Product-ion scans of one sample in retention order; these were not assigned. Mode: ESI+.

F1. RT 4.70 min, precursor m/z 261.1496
mz,intensity
97.0710,70
123.0308,84
130.9192,60
134.0598,98
173.0150,100
184.9875,68
210.1216,83
215.0778,79
219.1067,67
241.2411,71

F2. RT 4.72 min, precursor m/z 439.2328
mz,intensity
139.0761,40
153.0956,39
236.1463,33
334.1993,42
340.0825,36
348.6987,45
396.3982,35
408.1934,43
419.2563,35
439.2314,100

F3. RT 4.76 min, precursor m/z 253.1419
mz,intensity
110.0716,38
121.1026,27
179.1336,37
193.0143,38
193.1086,31
217.2343,33
227.0818,29
235.0560,26
251.1230,29
253.1393,100

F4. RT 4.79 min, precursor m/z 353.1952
mz,intensity
180.0725,25
236.1007,25
271.1265,20
277.2095,22
293.1740,36
310.9767,20
325.2378,19
328.9740,21
351.2178,63
353.1928,100

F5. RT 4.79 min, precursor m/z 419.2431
mz,intensity
157.9274,27
211.9460,27
227.1359,26
229.1378,26
277.0041,26
357.2011,28
401.1119,26
413.1342,29
417.2558,55
419.2427,100

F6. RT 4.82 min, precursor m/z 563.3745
mz,intensity
161.1326,54
177.0583,53
197.7742,71
199.1283,63
243.1337,66
289.7237,65
335.7915,61
371.1510,57
546.2372,80
561.3217,100

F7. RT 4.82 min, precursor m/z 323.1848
mz,intensity
242.9755,43
266.9887,41
271.1167,42
279.1314,36
282.3125,48
289.2158,37
294.0963,35
304.1674,41
321.2397,33
323.1831,100

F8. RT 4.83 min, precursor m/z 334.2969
mz,intensity
77.9412,9
193.1055,8
280.2639,21
281.1664,8
298.2692,23
305.1502,9
316.2830,79
317.2846,21
319.3035,7
334.2944,100

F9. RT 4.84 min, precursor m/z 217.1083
mz,intensity
105.0339,79
106.8693,41
112.9866,91
136.0836,88
155.1364,90
158.1177,55
168.0926,83
174.9894,67
181.0137,72
197.0861,100

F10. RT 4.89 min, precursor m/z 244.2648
mz,intensity
115.0821,23
134.9993,23
152.0902,26
163.1064,21
172.8057,22
175.0366,23
205.1007,24
227.0068,24
229.1648,22
244.2622,100

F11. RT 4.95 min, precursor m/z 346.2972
mz,intensity
109.1029,10
123.0818,10
149.1886,11
216.8710,10
226.2760,10
227.1991,30
228.2029,17
253.9957,12
315.1637,11
346.2953,100

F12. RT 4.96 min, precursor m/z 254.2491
mz,intensity
107.0856,24
152.9949,33
161.0948,21
165.0210,21
183.1811,20
219.2066,23
235.1142,28
235.1630,23
252.1784,26
254.2510,100

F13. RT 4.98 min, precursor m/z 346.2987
mz,intensity
127.1105,27
189.0453,28
190.1140,28
222.0953,30
227.1986,39
228.2230,36
291.0598,34
311.2224,34
344.2796,32
346.2945,100

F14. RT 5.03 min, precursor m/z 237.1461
mz,intensity
121.0983,20
139.9720,20
147.0789,24
164.1122,31
168.0773,32
187.1893,19
194.1221,23
208.1361,17
235.2086,22
237.1471,100

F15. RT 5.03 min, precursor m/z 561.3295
mz,intensity
107.0650,55
125.0925,57
136.0861,55
213.1146,100
227.1303,57
279.1581,55
295.1862,63
355.2133,89
373.2390,62
527.3016,58

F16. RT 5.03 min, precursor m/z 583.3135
mz,intensity
139.0740,32
277.1438,52
286.1274,47
294.2876,36
382.0255,41
516.2550,43
522.5186,32
568.5499,44
581.2779,46
583.3068,100

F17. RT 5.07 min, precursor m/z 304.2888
mz,intensity
95.0892,18
109.1008,17
162.1624,16
209.1968,16
233.2259,16
256.2589,25
263.0025,17
268.2676,43
286.2695,37
304.2862,100

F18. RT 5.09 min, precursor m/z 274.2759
mz,intensity
128.9481,21
142.1276,21
171.0993,18
212.2430,20
214.2180,18
220.0832,21
232.0908,26
256.2643,100
257.2708,39
272.2059,35

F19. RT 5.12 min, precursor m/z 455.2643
mz,intensity
105.0688,28
153.0912,30
209.1483,27
295.1387,24
309.2110,28
361.1924,25
370.1660,26
411.2360,31
453.2890,49
455.2644,100

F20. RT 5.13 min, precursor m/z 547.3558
mz,intensity
185.1421,28
200.1381,27
375.9858,29
419.2290,30
447.2737,27
465.9589,26
490.7763,35
529.8553,37
544.3328,41
547.3566,100

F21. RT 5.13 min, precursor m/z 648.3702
mz,intensity
168.1111,64
289.1587,65
352.2852,80
397.2280,100
401.2283,72
459.2685,88
509.2840,56
629.3428,60
629.7693,83
645.6704,60

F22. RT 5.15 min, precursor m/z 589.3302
mz,intensity
115.0416,64
137.0559,48
320.1792,48
377.1979,52
397.2353,49
399.2449,48
535.2693,55
553.2932,100
587.3904,53
589.3328,50

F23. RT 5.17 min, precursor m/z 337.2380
mz,intensity
134.9992,65
167.1547,100
177.0963,61
200.1038,61
202.1613,78
255.0590,67
258.1513,62
274.1231,74
277.2093,62
279.1610,85

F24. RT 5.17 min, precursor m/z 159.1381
mz,intensity
112.0261,100
117.9585,57
131.0559,91
131.9573,93
141.9566,85
146.0811,78
157.0459,93

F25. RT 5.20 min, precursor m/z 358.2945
mz,intensity
126.0960,50
155.1017,49
263.1249,46
300.2266,44
308.1088,54
325.2017,47
327.9422,51
340.2911,48
356.2461,46
358.2913,100

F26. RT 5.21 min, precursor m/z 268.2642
mz,intensity
107.9707,21
175.9910,13
206.1566,14
207.0605,17
208.1301,17
238.2521,13
250.2491,13
252.2666,15
266.1414,13
268.2605,100

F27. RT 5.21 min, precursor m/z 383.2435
mz,intensity
197.1587,10
253.9859,8
275.1620,8
301.1860,9
302.1331,8
307.1664,8
323.2487,9
363.1685,8
381.2628,31
383.2391,100

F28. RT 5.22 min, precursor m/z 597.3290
mz,intensity
147.1269,48
159.1153,42
213.1268,37
249.1486,36
267.1587,37
313.2020,40
397.1952,36
448.1568,36
583.3115,49
595.3383,100

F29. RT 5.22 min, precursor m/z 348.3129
mz,intensity
132.1012,20
239.1192,17
257.2536,25
258.9866,23
289.9470,21
295.0285,17
306.0443,17
330.3149,19
331.1839,23
348.3084,100

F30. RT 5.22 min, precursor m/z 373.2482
mz,intensity
109.1236,22
121.1003,25
254.2559,40
255.2569,25
269.2682,23
313.0822,21
313.2110,100
314.2151,32
333.0980,21
371.2648,22

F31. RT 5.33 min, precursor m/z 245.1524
mz,intensity
114.0192,17
165.1665,31
168.9632,22
169.0848,29
172.1027,27
184.0924,29
221.0671,43
243.0962,38
243.1738,29
245.1504,100

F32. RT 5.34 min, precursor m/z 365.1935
mz,intensity
131.0058,51
135.0825,42
197.0330,41
257.2695,38
347.2509,35
349.2490,40
363.2123,51
363.2487,40
363.3315,44
365.1885,100

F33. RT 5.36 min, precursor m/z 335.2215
mz,intensity
129.0542,20
207.9350,21
208.8773,22
230.9912,19
244.9929,29
266.7401,22
274.9575,22
333.1998,21
333.2652,20
335.2211,100

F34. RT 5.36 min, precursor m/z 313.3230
mz,intensity
106.0500,25
119.0874,26
151.1443,26
233.2288,29
253.1408,48
260.1378,31
268.2593,74
293.1754,28
295.2420,31
313.3194,100

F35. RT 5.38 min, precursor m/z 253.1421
mz,intensity
175.0394,40
175.9463,41
175.9859,32
177.0938,58
178.0698,31
205.1920,32
240.1113,42
251.0828,31
251.1257,80
253.1396,100

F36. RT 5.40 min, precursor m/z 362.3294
mz,intensity
94.9940,13
157.0335,12
237.1230,11
253.2210,11
267.9374,11
303.1405,10
344.3172,43
355.2176,11
355.6641,10
362.3246,100

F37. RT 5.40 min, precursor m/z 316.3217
mz,intensity
97.0984,6
113.1305,6
153.0218,7
181.1020,6
196.0258,6
243.0249,6
250.2602,6
264.2689,6
287.0534,6
316.3195,100

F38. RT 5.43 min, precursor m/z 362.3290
mz,intensity
173.1565,24
199.1591,26
202.1501,24
206.1109,22
225.0471,25
287.0198,28
291.2193,28
343.2500,23
360.7643,30
362.3271,100

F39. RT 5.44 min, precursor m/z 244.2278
mz,intensity
101.0602,73
107.0916,75
120.0798,89
135.0109,68
179.0777,77
185.0902,79
201.9832,82
225.1812,73
242.1540,100
242.2934,73

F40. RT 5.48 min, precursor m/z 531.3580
mz,intensity
139.1116,26
221.9294,32
275.1230,26
325.2417,28
403.2235,29
409.2161,30
458.2408,27
513.2841,31
529.3180,37
531.3569,100

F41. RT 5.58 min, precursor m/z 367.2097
mz,intensity
167.1061,21
209.1192,22
219.0864,22
328.1049,26
349.1789,23
358.1913,23
365.0944,21
365.1328,22
365.2330,42
367.2076,100

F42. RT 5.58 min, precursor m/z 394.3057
mz,intensity
112.0853,24
128.9865,26
191.1803,24
231.0883,23
274.0609,36
295.2444,28
333.2147,25
370.8667,26
386.7311,29
394.3027,100

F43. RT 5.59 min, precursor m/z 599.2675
mz,intensity
169.0541,31
239.1134,30
241.1055,35
311.1216,100
312.1368,30
337.2674,37
338.2689,43
343.1214,34
563.3751,46
599.2616,65

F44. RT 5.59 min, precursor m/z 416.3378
mz,intensity
119.0854,56
123.0443,55
227.1691,56
267.0233,59
321.1380,51
336.9963,59
337.1208,85
359.1336,57
396.1454,100
416.3372,75

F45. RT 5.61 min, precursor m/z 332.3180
mz,intensity
155.9630,22
191.0617,22
198.0204,28
201.1243,24
273.0402,22
284.2953,31
296.2952,39
315.3170,24
330.1697,32
332.3143,100

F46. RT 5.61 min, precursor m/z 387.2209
mz,intensity
117.0719,53
135.0826,62
147.0618,40
191.1051,100
201.0283,39
237.1523,71
305.1052,73
325.1443,56
358.0666,40
369.2025,44

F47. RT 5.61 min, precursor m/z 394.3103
mz,intensity
107.9625,69
127.1486,63
136.9254,91
153.0538,75
183.9602,97
201.0678,100
245.1891,64
334.2759,88
337.1188,76
392.2844,81

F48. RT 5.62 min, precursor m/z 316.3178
mz,intensity
149.0595,4
189.8907,3
199.0942,3
217.2005,3
219.9292,3
223.0675,3
251.1801,3
262.2892,3
314.3051,4
316.3197,100

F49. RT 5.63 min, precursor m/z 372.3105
mz,intensity
229.1104,15
255.0238,15
255.2299,100
281.7972,11
293.1716,12
302.1397,14
325.6573,12
363.7714,15
370.2719,12
370.3485,12

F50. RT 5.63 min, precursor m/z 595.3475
mz,intensity
236.1309,39
327.2827,34
441.2151,30
477.3109,38
494.8036,30
535.1485,34
573.3467,34
593.3351,56
593.4322,36
595.3450,100

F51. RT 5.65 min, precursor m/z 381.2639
mz,intensity
107.0834,34
147.1149,38
298.6942,34
323.1844,37
333.1744,35
338.1038,38
343.1350,45
361.3164,39
379.2386,63
381.2599,100

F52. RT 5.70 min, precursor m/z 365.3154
mz,intensity
149.0134,16
163.1140,19
207.1063,19
228.8907,18
281.2865,16
325.1406,21
325.1837,17
335.3865,21
363.1646,17
365.3118,100

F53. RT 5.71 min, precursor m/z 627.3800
mz,intensity
149.1349,44
178.0909,41
331.1177,39
356.9112,38
357.1368,46
452.6845,40
476.3248,41
624.5642,40
625.3856,100
627.3809,75

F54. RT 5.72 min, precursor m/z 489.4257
mz,intensity
144.0629,48
195.0046,44
208.1586,56
282.2827,100
301.1757,44
306.2150,48
330.3397,44
445.1664,51
487.3427,60
489.4243,92

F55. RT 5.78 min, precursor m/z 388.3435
mz,intensity
149.1010,10
196.1569,8
201.1666,8
208.0986,9
230.9277,11
260.9377,8
269.2458,35
282.2521,9
386.3271,11
388.3398,100

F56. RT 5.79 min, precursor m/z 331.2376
mz,intensity
135.1126,8
161.0668,8
203.1586,9
212.0068,8
263.1249,10
267.8007,9
271.2011,100
272.2074,18
273.0139,9
329.1759,12

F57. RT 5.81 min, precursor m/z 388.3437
mz,intensity
109.0998,7
125.1436,7
269.2458,27
270.2568,8
300.2613,7
303.2378,8
323.8074,9
349.1716,7
385.3427,9
388.3422,100

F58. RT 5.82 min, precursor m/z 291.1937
mz,intensity
102.0892,11
125.0234,15
159.0752,12
160.1333,100
183.1379,18
216.1007,15
232.2088,13
247.2346,14
275.2085,12
291.1917,32

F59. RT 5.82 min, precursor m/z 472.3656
mz,intensity
236.1510,40
351.1263,38
369.1374,52
373.9465,27
379.6833,31
409.1686,28
416.2589,30
469.2755,36
469.4000,50
472.3613,100

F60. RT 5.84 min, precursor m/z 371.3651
mz,intensity
119.0462,26
187.0395,24
203.1049,24
214.9438,28
268.1658,27
281.2535,35
282.2785,100
283.2831,36
327.2009,24
369.2653,39

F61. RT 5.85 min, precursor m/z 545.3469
mz,intensity
178.2027,65
266.1880,68
341.6592,61
373.1619,69
441.6926,66
442.1946,57
518.9850,56
519.9830,100
542.3835,66
543.3572,58

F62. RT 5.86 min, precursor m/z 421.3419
mz,intensity
208.0356,9
295.1140,9
297.2961,9
339.2687,8
360.2473,7
368.2306,8
385.2778,7
398.4738,7
419.2691,15
421.3389,100

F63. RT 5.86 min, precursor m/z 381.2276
mz,intensity
141.0902,9
211.1068,8
282.2771,9
285.1485,9
312.2451,8
313.9318,11
378.4319,8
379.2066,8
379.2570,9
381.2246,100

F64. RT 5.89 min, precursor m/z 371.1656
mz,intensity
125.0948,15
142.0849,15
244.0502,15
270.1740,16
282.2795,20
328.1969,23
349.2273,17
356.3557,17
369.3412,20
371.1620,100

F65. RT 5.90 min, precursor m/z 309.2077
mz,intensity
107.0877,55
151.1445,64
153.0885,98
165.0927,47
193.1192,48
289.1821,51
291.1963,100
293.1758,51
307.1459,77
309.2056,71

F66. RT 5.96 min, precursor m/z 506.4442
mz,intensity
132.0056,33
188.1081,30
216.8417,30
275.9323,36
284.9403,34
285.2159,30
383.1701,37
411.0822,30
467.7989,48
506.4384,100

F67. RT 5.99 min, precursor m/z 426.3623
mz,intensity
135.0087,60
263.2027,48
307.2688,100
308.2664,48
308.2968,75
336.1673,48
379.2105,47
405.2440,53
411.1506,50
424.3497,48

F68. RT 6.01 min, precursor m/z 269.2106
mz,intensity
103.0528,26
111.1203,22
123.1172,27
152.1248,22
193.1252,22
217.1965,30
236.2141,24
253.2162,28
267.1530,33
269.2067,100

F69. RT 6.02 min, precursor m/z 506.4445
mz,intensity
135.0064,5
147.0427,5
326.7940,5
329.2689,8
356.1790,5
479.3971,6
503.2998,5
503.9306,6
504.4200,7
506.4394,100

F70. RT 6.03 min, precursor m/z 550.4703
mz,intensity
236.0000,14
365.1402,16
384.1602,14
384.2928,14
425.3877,14
528.2572,18
547.2777,15
547.3490,32
547.3917,18
550.4625,100

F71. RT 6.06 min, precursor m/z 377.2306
mz,intensity
298.2557,25
307.1386,21
317.2089,36
331.6831,22
340.7033,20
344.2094,21
347.1844,22
366.2395,22
375.3554,19
377.2302,100

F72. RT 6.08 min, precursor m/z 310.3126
mz,intensity
80.9406,25
135.9886,31
235.8898,26
280.3053,43
281.2134,26
291.2059,24
292.2869,25
292.3107,27
303.1686,24
310.3097,100

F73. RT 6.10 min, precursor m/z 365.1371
mz,intensity
149.0963,12
205.1181,14
262.9962,13
263.0704,13
303.2242,12
317.6914,11
319.7130,11
325.1340,11
357.1976,17
365.1342,100

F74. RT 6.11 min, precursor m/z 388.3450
mz,intensity
91.0537,12
97.0613,13
237.1510,12
255.2247,14
277.0242,16
283.2603,18
291.1755,15
331.9698,14
334.1745,16
388.3408,100

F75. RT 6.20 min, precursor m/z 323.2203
mz,intensity
137.0956,15
155.1440,15
191.1775,17
224.1257,12
263.1576,12
264.2337,11
267.1826,12
305.2340,26
321.2338,32
323.2183,100

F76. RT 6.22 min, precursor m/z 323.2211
mz,intensity
137.1305,28
205.2007,38
229.1952,28
245.2236,24
278.1781,24
280.2732,27
287.1989,24
303.2172,25
307.2191,24
321.2361,100

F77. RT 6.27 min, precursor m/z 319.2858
mz,intensity
89.0406,30
133.0875,30
134.0907,29
151.0881,36
225.1758,23
239.1042,25
246.9815,28
257.0466,26
317.1526,30
317.2082,100

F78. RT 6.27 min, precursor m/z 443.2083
mz,intensity
142.9398,9
305.1264,6
307.2297,8
377.1789,6
387.1149,6
395.0886,6
399.1776,6
429.6715,7
437.2955,6
443.2040,100

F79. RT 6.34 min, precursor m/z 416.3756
mz,intensity
118.0862,5
258.1452,5
280.8831,5
297.2764,33
298.2797,15
333.1365,7
334.1415,5
414.3538,16
414.3864,6
416.3714,100

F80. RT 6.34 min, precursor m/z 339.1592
mz,intensity
111.1139,13
151.1493,15
231.2122,16
249.1346,15
265.1143,15
294.2533,14
296.2230,17
324.3288,22
337.0979,17
339.1577,100

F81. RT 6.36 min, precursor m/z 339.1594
mz,intensity
142.9370,16
221.1204,17
275.2181,19
280.0030,16
287.1715,19
304.3268,20
324.2484,32
324.3205,38
324.3767,19
339.1575,100

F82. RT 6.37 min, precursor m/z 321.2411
mz,intensity
109.0695,25
158.0476,25
207.1321,23
239.1469,28
247.2125,31
262.1316,23
270.1375,25
296.1987,23
319.2200,52
321.2394,100

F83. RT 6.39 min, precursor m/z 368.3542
mz,intensity
105.0665,11
151.1468,11
188.1679,11
207.1694,10
257.1420,10
327.2035,35
328.2002,12
366.1353,17
366.2948,10
368.3513,100

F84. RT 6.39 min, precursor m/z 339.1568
mz,intensity
133.9631,20
142.9400,20
173.9745,15
229.1679,16
289.0836,16
294.3214,16
300.0405,20
301.1390,70
324.3277,44
339.1564,100

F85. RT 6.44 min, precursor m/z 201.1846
mz,intensity
101.9505,65
114.1106,32
117.0891,39
155.0819,37
163.1114,81
181.0726,82
188.0942,52
199.1731,28
201.1846,100

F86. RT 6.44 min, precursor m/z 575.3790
mz,intensity
126.1028,23
140.0637,18
175.0815,18
204.0987,17
225.7792,18
301.1377,100
573.3387,49
573.6572,19
573.8327,17
575.3755,88

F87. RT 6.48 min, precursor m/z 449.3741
mz,intensity
155.0943,10
240.9631,10
255.9657,9
365.1403,14
401.1542,9
401.1786,10
403.4108,10
438.2234,10
447.4283,13
449.3700,100

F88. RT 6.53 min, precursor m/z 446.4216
mz,intensity
193.1636,18
254.1381,17
258.9898,16
311.3134,15
316.1922,16
350.2427,16
367.1730,15
387.7448,17
444.4160,15
446.4177,100

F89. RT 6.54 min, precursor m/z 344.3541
mz,intensity
222.1514,30
266.1036,28
283.2693,43
285.2019,26
301.1595,25
308.3358,26
321.6584,27
326.3392,37
327.3694,31
342.3328,100

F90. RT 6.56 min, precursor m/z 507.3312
mz,intensity
154.9753,11
274.1626,7
301.2550,8
309.2714,10
381.1347,8
429.3159,7
479.3178,7
491.2909,8
505.3186,8
507.3268,100

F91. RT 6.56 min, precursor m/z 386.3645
mz,intensity
211.0718,17
223.1314,19
277.1496,17
283.2157,22
297.2763,38
324.3223,53
325.3287,21
328.2125,17
384.2141,25
386.3611,100

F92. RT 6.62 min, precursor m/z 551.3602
mz,intensity
109.1049,7
135.0062,8
249.9927,7
351.3014,7
478.2336,7
507.2726,8
548.3877,7
549.3282,18
549.8334,8
551.3519,100

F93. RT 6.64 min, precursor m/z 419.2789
mz,intensity
132.1017,3
204.0163,4
217.0525,3
231.1032,3
255.2181,3
416.3716,12
417.2622,3
417.3764,22
417.4383,4
419.2763,100

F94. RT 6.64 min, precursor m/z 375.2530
mz,intensity
133.0617,6
149.8991,6
223.2029,6
284.2552,12
311.0293,10
331.7157,8
350.1573,7
373.3001,7
373.3374,17
375.2504,100

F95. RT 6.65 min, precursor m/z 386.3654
mz,intensity
200.1996,8
297.2791,27
298.2764,10
324.3231,10
325.2337,12
326.1141,8
343.2242,8
354.2320,14
384.4173,8
386.3633,100

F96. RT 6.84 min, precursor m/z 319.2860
mz,intensity
113.1333,38
121.0171,41
133.0857,43
151.0942,100
151.8889,38
158.9847,36
160.1436,44
299.2755,42
300.1816,41
317.2057,48

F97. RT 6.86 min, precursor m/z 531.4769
mz,intensity
142.1249,20
160.1324,19
271.2178,12
325.1620,11
349.1520,12
363.2592,12
398.3636,15
455.2878,14
511.0133,12
531.4724,100

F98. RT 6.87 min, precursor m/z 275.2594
mz,intensity
120.9273,84
142.1225,73
153.0512,100
159.1151,62
183.0918,87
190.8773,84
203.0535,91
257.1832,61
273.0949,91
273.2011,61

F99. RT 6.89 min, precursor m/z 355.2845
mz,intensity
117.0546,13
131.8682,7
260.7607,8
271.0574,7
295.2677,6
331.2987,6
340.3431,7
353.1837,9
353.3001,13
355.2799,100

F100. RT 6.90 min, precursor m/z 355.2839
mz,intensity
96.1028,5
117.0546,5
120.0906,7
231.1515,6
247.0592,6
286.1775,6
331.2937,7
353.2568,11
353.3069,7
355.2811,100

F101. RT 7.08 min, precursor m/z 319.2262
mz,intensity
157.9600,15
163.8901,22
177.1042,17
201.8558,17
266.1909,17
273.3361,16
275.2180,22
304.1843,17
317.2103,20
319.2273,100

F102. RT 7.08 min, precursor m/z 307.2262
mz,intensity
136.9136,30
163.1394,32
186.1122,36
214.1681,35
242.1909,30
247.1968,30
249.1186,41
305.1062,30
305.1558,53
307.2240,100

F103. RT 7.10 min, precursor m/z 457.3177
mz,intensity
150.1231,21
193.0859,24
237.1625,25
320.2603,22
349.2002,23
352.3558,21
421.2549,28
421.3407,39
454.3114,28
457.3159,100

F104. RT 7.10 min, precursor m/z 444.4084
mz,intensity
110.1048,7
159.0799,7
301.0613,8
311.2925,32
357.1816,7
388.1402,7
417.8430,11
442.2606,7
442.3887,16
444.4019,100

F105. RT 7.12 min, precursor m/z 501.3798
mz,intensity
229.2039,9
267.1591,12
273.1776,19
274.1890,14
370.2148,9
441.3701,10
498.3974,10
499.3020,9
499.3742,43
501.3744,100

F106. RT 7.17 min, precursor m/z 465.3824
mz,intensity
125.1369,36
133.0839,100
164.9161,35
183.2079,37
220.1332,44
235.9906,34
260.9602,38
347.2104,37
463.3014,43
465.3793,43

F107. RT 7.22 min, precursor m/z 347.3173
mz,intensity
127.1485,69
133.0822,91
141.1704,93
151.1064,100
185.0115,87
228.9508,73
294.1710,95
304.2641,85
312.2937,73
345.1660,95

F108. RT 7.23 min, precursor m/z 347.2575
mz,intensity
146.9168,3
157.9724,2
178.0933,12
180.2217,9
204.9550,5
211.2045,17
289.2218,7
345.1508,11
345.2359,15
347.2527,100

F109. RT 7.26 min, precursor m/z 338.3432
mz,intensity
104.1341,31
108.0885,32
128.1039,33
198.1798,29
211.0600,40
239.2451,29
291.2053,37
296.2224,48
303.3100,29
321.3127,100

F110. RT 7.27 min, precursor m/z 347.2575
mz,intensity
115.0520,93
117.0738,82
129.0494,67
135.0037,84
211.8674,53
242.2434,77
290.3568,100
307.2253,68
345.1621,61
345.2545,68

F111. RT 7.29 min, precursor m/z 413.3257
mz,intensity
130.1053,6
166.0886,5
177.1122,5
311.3134,5
325.3175,6
332.2594,5
411.2267,6
411.2991,12
411.3431,6
413.3220,100

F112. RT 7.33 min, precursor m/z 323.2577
mz,intensity
160.1288,13
162.8881,12
185.7950,13
188.1243,14
219.2012,14
225.8541,13
264.2078,11
287.8062,12
321.2398,69
323.2558,100

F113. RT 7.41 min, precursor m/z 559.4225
mz,intensity
124.0795,6
177.1070,6
179.9524,6
301.1621,7
329.3279,6
386.3983,6
479.3959,10
480.3908,13
541.0957,7
559.4171,100

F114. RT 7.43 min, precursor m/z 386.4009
mz,intensity
109.1091,7
199.0608,7
265.2082,7
321.2554,8
338.3799,11
355.2216,10
368.3860,15
369.3903,10
384.2885,9
386.3997,100

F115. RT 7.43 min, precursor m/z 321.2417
mz,intensity
85.9688,7
113.0988,7
117.0697,6
134.0253,7
151.1199,11
160.1387,5
179.1393,6
277.2140,12
319.2275,12
321.2398,100

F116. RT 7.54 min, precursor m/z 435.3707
mz,intensity
111.1234,21
133.0853,44
195.1185,30
207.8401,21
239.1479,80
247.1718,32
285.2830,30
329.2950,24
356.2686,20
435.3673,100

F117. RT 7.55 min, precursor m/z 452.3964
mz,intensity
133.0874,47
177.1122,74
302.2714,40
304.3683,36
372.2240,38
389.7066,41
391.3332,39
392.3452,46
424.2097,40
435.3672,100

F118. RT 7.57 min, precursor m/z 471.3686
mz,intensity
113.9726,9
140.0120,9
251.1618,9
265.0593,10
267.0297,8
277.1832,10
295.1896,8
431.7901,8
469.3881,8
471.3647,100

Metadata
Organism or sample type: Homo sapiens
Mass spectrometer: maXis
Study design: Skin swabs from many body sites of two healthy volunteers were analysed by LC-MS/MS to map the molecular composition of the skin surface in 3D. Beauty products used by the subjects and blanks are also included.
Run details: method: electrospray ionization (positive), C18 reverse phase, maXis Impact; extract: ethanol-water (1:1); clinical group: healthy; material: skin swab
Dataset: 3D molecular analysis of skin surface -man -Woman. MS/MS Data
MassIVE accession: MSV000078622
